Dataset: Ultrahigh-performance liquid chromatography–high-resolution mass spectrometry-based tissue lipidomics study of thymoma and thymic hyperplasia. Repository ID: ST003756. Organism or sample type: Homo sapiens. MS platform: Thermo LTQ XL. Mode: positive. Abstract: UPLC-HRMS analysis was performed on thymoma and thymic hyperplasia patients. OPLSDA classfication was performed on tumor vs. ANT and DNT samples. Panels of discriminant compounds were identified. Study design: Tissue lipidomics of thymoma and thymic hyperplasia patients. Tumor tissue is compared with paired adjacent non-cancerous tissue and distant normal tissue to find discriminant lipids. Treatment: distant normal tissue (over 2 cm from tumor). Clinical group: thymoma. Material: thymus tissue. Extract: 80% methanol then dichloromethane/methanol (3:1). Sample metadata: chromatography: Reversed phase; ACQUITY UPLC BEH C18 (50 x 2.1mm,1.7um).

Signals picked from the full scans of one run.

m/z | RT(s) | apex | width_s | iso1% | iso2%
389.111 | 49 | 2.7e4 | 5 | - | -
568.336 | 49 | 1.6e4 | 6 | - | -
440.356 | 49 | 1.5e4 | 5 | - | -
396.330 | 49 | 1.4e4 | 6 | - | -
522.280 | 49 | 1.4e4 | 6 | - | -
484.383 | 49 | 1.2e4 | 5 | - | -
406.136 | 49 | 1.2e4 | 5 | - | -
356.279 | 49 | 9.8e3 | 4 | - | -
722.501 | 49 | 9.4e3 | 6 | - | -
416.266 | 49 | 6.2e3 | 4 | - | -
377.292 | 49 | 5.4e3 | 7 | - | -
452.276 | 50 | 3.9e4 | 6 | 21 | -
528.159 | 50 | 2.9e4 | 6 | 36 | 99
468.307 | 50 | 2.8e4 | 6 | 26 | -
570.419 | 50 | 2.1e4 | 5 | 35 | -
322.274 | 50 | 1.8e4 | 6 | - | -
572.254 | 50 | 1.5e4 | 6 | - | -
588.474 | 50 | 1.3e4 | 6 | - | -
284.295 | 50 | 1.2e4 | 5 | - | -
418.351 | 50 | 1.1e4 | 6 | - | -
678.475 | 50 | 1.0e4 | 6 | - | -
350.305 | 50 | 6.2e3 | 6 | - | -
648.442 | 50 | 4.3e3 | 4 | - | -
542.319 | 51 | 3.6e4 | 6 | 23 | 26
308.279 | 51 | 3.2e4 | 5 | - | -
546.397 | 51 | 2.7e4 | 6 | 37 | -
590.424 | 51 | 2.4e4 | 6 | - | -
934.541 | 51 | 2.1e4 | 5 | - | -
634.450 | 51 | 1.9e4 | 6 | - | -
526.392 | 51 | 1.8e4 | 4 | - | -
524.273 | 51 | 1.8e4 | 6 | - | -
1039.666 | 51 | 1.7e4 | 4 | 54 | -
390.320 | 51 | 1.7e4 | 6 | - | -
478.259 | 51 | 1.6e4 | 6 | - | -
482.366 | 51 | 1.4e4 | 6 | - | -
1045.623 | 51 | 1.4e4 | 4 | - | -
332.279 | 51 | 1.2e4 | 4 | - | -
418.387 | 51 | 1.1e4 | 5 | - | -
532.153 | 51 | 9.4e3 | 4 | - | -
125.574 | 51 | 9.1e3 | 5 | - | -
484.278 | 51 | 6.5e3 | 5 | - | -
332.234 | 51 | 5.4e3 | 5 | - | -
1021.622 | 52 | 5.7e4 | 5 | 59 | -
570.353 | 52 | 5.1e4 | 6 | 22 | -
284.331 | 52 | 3.8e4 | 6 | - | -
287.221 | 52 | 3.7e4 | 5 | - | -
196.752 | 52 | 2.2e4 | 6 | - | -
298.346 | 52 | 2.0e4 | 5 | - | -
304.248 | 52 | 1.8e4 | 6 | - | -
482.322 | 52 | 1.7e4 | 6 | - | -
198.637 | 52 | 1.6e4 | 5 | - | -
342.372 | 52 | 1.4e4 | 6 | - | -
445.687 | 52 | 1.4e4 | 5 | - | -
1029.590 | 52 | 1.0e4 | 4 | - | -
618.284 | 52 | 9.0e3 | 17 | - | -
558.295 | 52 | 9.0e3 | 4 | - | -
548.332 | 52 | 8.6e3 | 4 | - | -
369.346 | 52 | 8.2e3 | 11 | - | -
831.558 | 52 | 6.7e3 | 4 | - | -
458.347 | 53 | 2.6e4 | 5 | - | -
502.268 | 53 | 2.1e4 | 6 | - | -
479.308 | 53 | 1.4e4 | 6 | - | -
394.315 | 53 | 1.3e4 | 5 | - | -
438.341 | 53 | 1.2e4 | 5 | - | -
119.574 | 53 | 1.2e4 | 6 | - | -
732.543 | 53 | 1.2e4 | 6 | - | -
352.305 | 53 | 1.1e4 | 9 | - | -
337.273 | 53 | 1.0e4 | 7 | - | -
776.569 | 53 | 8.3e3 | 5 | - | -
562.242 | 53 | 7.5e3 | 4 | - | -
590.302 | 53 | 7.5e3 | 6 | - | -
196.831 | 53 | 5.2e3 | 11 | - | -
400.377 | 54 | 4.4e4 | 6 | 21 | -
414.320 | 54 | 2.8e4 | 5 | - | -
548.253 | 54 | 2.1e4 | 7 | - | -
688.517 | 54 | 2.0e4 | 5 | - | -
1005.594 | 54 | 1.8e4 | 6 | 82 | 57
550.445 | 54 | 1.2e4 | 6 | - | -
503.316 | 54 | 1.1e4 | 7 | - | -
350.289 | 54 | 9.9e3 | 5 | - | -
794.543 | 54 | 9.8e3 | 9 | - | -
506.286 | 54 | 8.3e3 | 4 | - | -
919.933 | 54 | 4.9e3 | 5 | - | -
326.268 | 54 | 4.0e3 | 7 | - | -
370.294 | 54 | 4.4e4 | 5 | 20 | -
524.296 | 54 | 3.4e4 | 6 | 30 | -
392.257 | 54 | 2.9e4 | 6 | 23 | -
548.298 | 54 | 2.1e4 | 5 | - | -
478.264 | 54 | 1.6e4 | 6 | - | -
398.325 | 54 | 1.1e4 | 5 | - | -
463.128 | 54 | 1.1e4 | 5 | - | -
576.330 | 54 | 8.3e3 | 8 | - | -
530.344 | 55 | 6.8e4 | 5 | 28 | 7
600.466 | 55 | 2.9e4 | 5 | 38 | -
644.492 | 55 | 2.8e4 | 5 | - | -
496.320 | 55 | 2.0e4 | 8 | - | -
480.155 | 55 | 1.7e4 | 4 | - | -
336.325 | 55 | 1.3e4 | 5 | - | -
400.340 | 55 | 9.8e3 | 4 | - | -
904.921 | 55 | 9.3e3 | 6 | 90 | -
674.459 | 55 | 8.6e3 | 6 | - | -
682.359 | 55 | 6.4e3 | 7 | - | -
501.345 | 55 | 5.7e3 | 4 | - | -
426.356 | 55 | 5.6e3 | 5 | - | -
572.369 | 56 | 5.7e4 | 6 | 29 | -
512.414 | 56 | 5.2e4 | 5 | 19 | -
556.440 | 56 | 4.9e4 | 5 | - | -
242.284 | 56 | 3.3e4 | 5 | - | -
399.393 | 56 | 2.8e4 | 5 | - | -
312.325 | 56 | 1.7e4 | 6 | - | -
722.457 | 56 | 1.6e4 | 7 | 31 | -
860.560 | 56 | 1.4e4 | 6 | 136 | -
845.883 | 56 | 1.3e4 | 6 | 197 | -
344.315 | 56 | 1.3e4 | 4 | - | -
371.362 | 56 | 1.2e4 | 7 | - | -
583.411 | 56 | 1.1e4 | 5 | - | -
890.581 | 56 | 1.0e4 | 6 | - | -
845.897 | 56 | 1.0e4 | 8 | - | -
861.574 | 56 | 7.4e3 | 7 | - | -
1000.639 | 56 | 7.1e3 | 5 | - | -
614.482 | 56 | 6.6e3 | 10 | - | -
875.903 | 56 | 6.5e3 | 6 | - | -
610.369 | 56 | 6.4e3 | 5 | - | -
658.507 | 56 | 5.4e3 | 4 | - | -
632.448 | 56 | 4.5e3 | 7 | - | -
384.346 | 57 | 4.4e4 | 17 | 21 | -
352.320 | 57 | 4.3e4 | 6 | 15 | -
429.404 | 57 | 3.3e4 | 9 | 27 | -
397.377 | 57 | 2.4e4 | 6 | - | -
278.248 | 57 | 2.1e4 | 7 | - | -
817.203 | 57 | 1.5e4 | 7 | 98 | -
875.235 | 57 | 1.4e4 | 7 | 37 | -
890.245 | 57 | 1.4e4 | 6 | - | -
831.209 | 57 | 1.3e4 | 7 | 191 | -
348.289 | 57 | 1.2e4 | 6 | - | -
320.258 | 57 | 7.9e3 | 8 | - | -
652.415 | 57 | 7.7e3 | 4 | - | -
654.329 | 57 | 7.2e3 | 6 | - | -
353.351 | 57 | 5.7e3 | 4 | - | -
311.305 | 57 | 5.6e3 | 6 | - | -
504.343 | 57 | 5.1e3 | 8 | - | -
495.356 | 57 | 5.0e3 | 5 | - | -
852.578 | 57 | 5.0e3 | 6 | - | -
706.462 | 57 | 4.9e3 | 8 | - | -
124.086 | 57 | 4.9e3 | 6 | - | -
936.555 | 57 | 4.2e3 | 4 | - | -
815.864 | 57 | 4.0e3 | 6 | - | -
468.388 | 58 | 4.8e4 | 5 | 29 | -
450.299 | 58 | 1.9e4 | 5 | - | -
801.858 | 58 | 1.6e4 | 7 | 183 | -
757.832 | 58 | 1.5e4 | 7 | 72 | -
787.183 | 58 | 1.4e4 | 8 | 154 | -
594.374 | 58 | 1.4e4 | 8 | - | -
114.065 | 58 | 1.3e4 | 18 | - | -
370.132 | 58 | 1.1e4 | 4 | - | -
720.500 | 58 | 9.6e3 | 5 | - | -
808.550 | 58 | 8.0e3 | 6 | - | -
817.216 | 58 | 8.0e3 | 8 | - | -
764.525 | 58 | 7.3e3 | 6 | - | -
303.231 | 58 | 6.8e3 | 6 | - | -
344.351 | 58 | 6.7e3 | 5 | - | -
958.594 | 58 | 5.9e3 | 5 | - | -
130.590 | 58 | 5.4e3 | 5 | - | -
452.394 | 58 | 4.9e3 | 5 | - | -
1142.246 | 58 | 2.9e3 | 9 | - | -
534.449 | 59 | 7.3e4 | 5 | 23 | -
424.362 | 59 | 4.6e4 | 5 | 18 | -
666.431 | 59 | 3.7e4 | 6 | 43 | -
772.508 | 59 | 1.8e4 | 6 | 95 | -
816.534 | 59 | 1.7e4 | 7 | 138 | -
1009.624 | 59 | 1.5e4 | 4 | 52 | -
737.490 | 59 | 1.1e4 | 6 | - | -
1001.651 | 59 | 1.1e4 | 4 | 69 | -
550.269 | 59 | 1.0e4 | 8 | - | -
570.456 | 59 | 9.5e3 | 7 | - | -
831.224 | 59 | 7.5e3 | 7 | - | -
704.446 | 59 | 7.3e3 | 7 | - | -
622.406 | 59 | 7.0e3 | 4 | - | -
311.257 | 59 | 5.4e3 | 8 | - | -
339.288 | 59 | 5.2e3 | 4 | - | -
1127.740 | 59 | 4.0e3 | 8 | - | -
380.336 | 60 | 5.2e4 | 6 | 13 | -
548.369 | 60 | 4.5e4 | 6 | 22 | -
959.607 | 60 | 3.2e4 | 6 | 54 | -
445.366 | 60 | 3.0e4 | 5 | 24 | -
526.428 | 60 | 1.2e4 | 9 | - | -
254.248 | 60 | 1.0e4 | 4 | - | -
743.157 | 60 | 1.0e4 | 7 | 74 | -
408.367 | 60 | 8.8e3 | 6 | - | -
692.446 | 60 | 8.4e3 | 7 | - | -
801.872 | 60 | 8.3e3 | 7 | - | -
446.418 | 60 | 6.5e3 | 4 | - | -
787.533 | 60 | 6.2e3 | 9 | - | -
794.551 | 60 | 6.1e3 | 23 | - | -
751.830 | 60 | 5.8e3 | 4 | 115 | -
737.823 | 60 | 5.6e3 | 8 | - | -
676.471 | 60 | 5.3e3 | 6 | - | -
198.646 | 60 | 4.7e3 | 11 | - | -
356.315 | 60 | 4.3e3 | 6 | - | -
336.310 | 61 | 4.7e4 | 5 | - | -
